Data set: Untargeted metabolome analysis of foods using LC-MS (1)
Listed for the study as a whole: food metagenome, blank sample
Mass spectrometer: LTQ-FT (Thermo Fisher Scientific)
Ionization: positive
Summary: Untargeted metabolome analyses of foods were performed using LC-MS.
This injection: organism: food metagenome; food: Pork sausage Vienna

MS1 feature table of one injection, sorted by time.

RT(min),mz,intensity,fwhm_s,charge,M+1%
87.02,1087.672,2.2e4,34,1,70
87.02,1073.657,2.2e4,24,1,58
87.05,559.280,3.9e4,20,1,36
87.05,480.395,3.0e4,25,1,33
87.07,222.185,5.3e4,10,-,-
87.07,224.200,1.8e4,7,-,-
87.10,1065.616,1.8e4,28,1,57
87.16,279.232,2.3e4,13,-,-
87.19,468.404,2.2e4,25,1,32
87.19,1050.679,2.1e4,22,1,67
87.24,222.184,5.9e4,24,1,18
87.26,443.363,1.8e4,15,-,-
87.29,225.203,5.3e4,29,1,8
87.29,593.261,1.9e4,24,-,-
87.32,312.159,4.7e4,17,1,25
87.41,602.322,7.6e4,19,1,36
87.41,684.338,5.1e4,27,1,48
87.41,445.378,3.2e4,17,1,30
87.41,224.198,2.9e4,20,1,11
87.41,255.231,2.2e4,12,-,-
87.44,616.338,2.7e4,22,-,-
87.52,255.232,2.3e4,12,1,26
87.52,273.242,1.9e4,21,-,-
87.64,316.190,2.1e4,25,-,-
87.64,672.339,1.6e4,18,-,-
87.71,559.280,3.4e4,22,1,38
87.71,286.144,2.4e4,13,-,-
87.86,710.355,6.6e4,46,-,-
87.89,442.389,2.9e4,28,1,35
87.89,286.144,2.7e4,9,-,-
87.91,557.264,4.9e4,19,1,35
87.94,697.342,1.6e4,46,-,-
88.03,312.159,4.2e4,35,-,-
88.03,432.192,2.7e4,21,-,-
88.03,614.322,2.3e4,19,1,47
88.03,316.191,1.5e4,19,-,-
88.06,655.374,7.1e4,19,1,44
88.06,657.390,3.4e4,17,1,47
88.06,441.249,3.1e4,24,1,30
88.14,924.480,3.6e4,19,1,76
88.14,299.653,2.6e4,16,-,-
88.14,530.324,2.2e4,10,-,-
88.17,1193.585,4.2e4,14,1,78
88.17,1167.569,3.4e4,13,1,68
88.17,711.359,3.1e4,41,-,-
88.17,898.464,2.2e4,19,1,58
88.17,587.275,2.1e4,28,1,35
88.17,1179.569,2.0e4,15,1,69
88.20,597.798,2.8e4,13,1,14
88.23,1076.598,7.3e4,16,1,67
88.23,602.323,2.9e4,25,1,36
88.28,286.144,3.3e4,28,1,17
88.28,1117.633,1.9e4,20,1,35
88.35,959.611,6.3e4,22,1,53
88.42,480.299,3.4e4,29,1,25
88.45,506.421,2.5e4,26,1,44
88.48,1009.627,3.6e4,20,1,53
88.48,614.322,1.9e4,26,1,44
88.51,696.340,7.0e4,24,1,36
88.51,286.144,2.4e4,16,-,-
88.57,1102.615,2.0e4,18,1,70
88.60,530.311,2.1e4,24,1,27
88.60,520.310,1.7e4,7,-,-
88.63,1049.659,7.1e4,26,1,65
88.63,312.159,2.9e4,40,-,-
88.63,722.354,1.7e4,11,1,18
88.69,1050.641,1.5e4,20,1,34
88.75,609.297,4.1e4,32,1,40
88.75,271.227,2.7e4,27,1,23
88.78,570.356,4.0e4,50,-,-
88.78,436.321,1.6e4,15,-,-
88.78,722.356,1.5e4,13,1,59
88.82,1091.619,1.7e4,22,-,-
88.85,633.399,4.1e4,31,1,33
88.85,571.266,2.9e4,20,1,38
88.88,1141.555,4.1e4,14,1,76
88.88,532.306,2.4e4,12,-,-
88.88,558.296,1.6e4,48,-,-
88.88,882.433,1.5e4,18,1,35
88.94,1090.615,2.9e4,20,-,-
88.96,340.191,3.0e4,7,-,-
88.96,542.322,2.9e4,60,1,34
88.99,1039.618,4.1e4,43,1,57
88.99,255.232,3.9e4,21,1,16
88.99,598.317,1.5e4,71,-,-
89.02,633.399,4.3e4,23,1,33
89.02,273.242,3.1e4,23,1,18
89.02,1042.684,2.8e4,36,1,21
89.08,521.332,4.8e4,62,-,-
89.14,601.255,2.9e4,23,1,35
89.20,628.338,3.3e4,26,1,38
89.20,299.256,2.8e4,11,-,-
89.23,597.280,2.3e4,23,1,43
89.23,286.144,2.3e4,25,-,-
89.23,453.250,1.9e4,28,-,-
89.26,432.192,5.5e4,16,-,-
89.26,332.222,2.5e4,7,-,-
89.29,342.206,4.3e4,21,-,-
89.29,599.303,2.7e4,26,-,-
89.32,312.159,2.4e4,12,1,26
89.34,281.246,3.8e4,10,-,-
89.34,322.273,1.9e4,12,-,-
89.34,951.526,1.8e4,23,-,-
89.43,263.237,2.0e4,19,1,25
89.43,432.201,1.6e4,10,1,25
89.49,322.274,2.7e4,14,-,-
89.49,312.159,2.0e4,11,-,-
89.49,663.436,1.5e4,10,1,53
89.52,299.253,1.6e4,19,-,-
89.54,607.511,1.5e4,21,-,-
89.60,671.405,3.9e4,9,1,40
89.64,506.324,1.6e4,17,-,-
89.67,651.343,1.9e4,32,1,49
89.70,300.262,2.7e4,13,-,-
89.70,559.280,1.5e4,26,-,-
89.79,453.250,9.1e4,30,1,25
89.79,936.480,2.2e4,23,-,-
89.82,701.356,4.6e4,14,1,46
89.82,1040.541,3.2e4,15,1,58
89.85,710.417,2.1e4,17,1,43
89.88,742.396,5.0e4,17,1,50
89.88,937.484,1.6e4,21,-,-
89.91,583.280,5.8e4,34,-,-
89.91,434.253,2.4e4,12,-,-
89.91,340.179,1.8e4,15,-,-
89.93,625.327,2.0e4,35,-,-
89.99,420.238,5.3e4,21,1,24
89.99,516.270,5.2e4,23,1,31
90.02,584.284,2.4e4,32,-,-
90.02,958.635,2.3e4,39,-,-
90.02,312.159,2.3e4,34,-,-
90.02,286.144,1.6e4,23,1,15
90.05,840.503,1.8e4,17,1,49
90.14,410.290,2.0e4,11,1,24
90.17,957.631,3.9e4,42,-,-
90.17,572.298,1.7e4,41,-,-
90.17,561.487,1.5e4,11,-,-
90.24,281.247,3.7e4,28,-,-
90.24,440.300,2.9e4,15,-,-
90.24,480.308,1.5e4,45,-,-
90.27,299.258,8.1e4,26,-,-
90.27,330.200,3.0e4,20,1,33
90.27,438.277,2.3e4,9,-,-
90.27,312.159,1.5e4,11,-,-
90.33,443.265,8.9e4,24,1,26
90.36,440.303,7.0e4,32,-,-
90.39,767.498,6.5e4,20,1,47
90.39,438.287,4.9e4,42,-,-
90.39,798.566,3.3e4,281,-,-
90.39,690.534,1.6e4,11,-,-
90.42,500.431,1.8e4,20,-,-
90.45,286.144,1.6e4,20,-,-
90.45,1313.382,1.5e4,19,1,54
90.50,810.493,2.1e4,19,1,40
90.50,551.357,2.1e4,30,1,42
90.50,799.569,1.6e4,108,-,-
90.53,440.305,8.0e4,26,1,13
90.53,875.520,2.1e4,28,1,59
90.53,439.283,1.8e4,26,-,-
90.53,1348.911,1.7e4,57,-,-
90.53,500.431,1.6e4,9,-,-
90.53,382.331,1.6e4,15,-,-
90.53,752.545,1.5e4,34,1,48
90.59,846.554,1.6e4,42,-,-
90.61,900.482,1.8e4,16,1,66
90.61,690.557,1.4e4,10,-,-
90.68,593.262,5.5e4,11,-,-
90.68,486.190,3.6e4,9,-,-
90.68,616.338,1.7e4,14,1,47
90.68,841.121,1.5e4,111,-,-
90.71,1058.595,1.9e4,49,-,-
90.71,690.568,1.6e4,15,-,-
90.71,856.419,1.6e4,26,1,66
90.74,297.242,5.3e4,21,-,-
90.74,1008.522,2.1e4,20,1,52
90.74,456.385,1.7e4,25,1,34
90.77,1026.680,2.5e4,21,-,-
90.80,486.191,4.7e4,9,1,23
90.80,602.323,4.4e4,16,1,42
90.80,609.237,2.8e4,26,1,31
90.80,487.194,1.8e4,13,-,-
90.80,327.271,1.6e4,11,-,-
90.83,1163.537,8.0e4,20,1,79
90.83,593.263,7.7e4,19,1,35
90.83,297.240,2.0e4,16,-,-
90.83,438.280,1.6e4,13,-,-
90.83,571.246,1.6e4,23,-,-
90.86,297.242,8.6e4,20,1,17
90.86,616.339,1.5e4,10,-,-
90.89,602.323,3.3e4,12,1,55
90.89,686.347,2.1e4,12,-,-
90.89,1027.683,1.6e4,19,-,-
90.94,438.289,2.3e4,8,-,-
90.94,298.246,2.1e4,8,-,-
90.97,1167.571,5.6e4,22,1,71
90.97,1189.552,4.1e4,19,1,88
90.97,279.232,2.8e4,22,1,27
90.99,238.215,1.5e4,23,-,-
91.02,1053.699,7.8e4,30,-,-
91.02,238.217,3.5e4,24,1,22
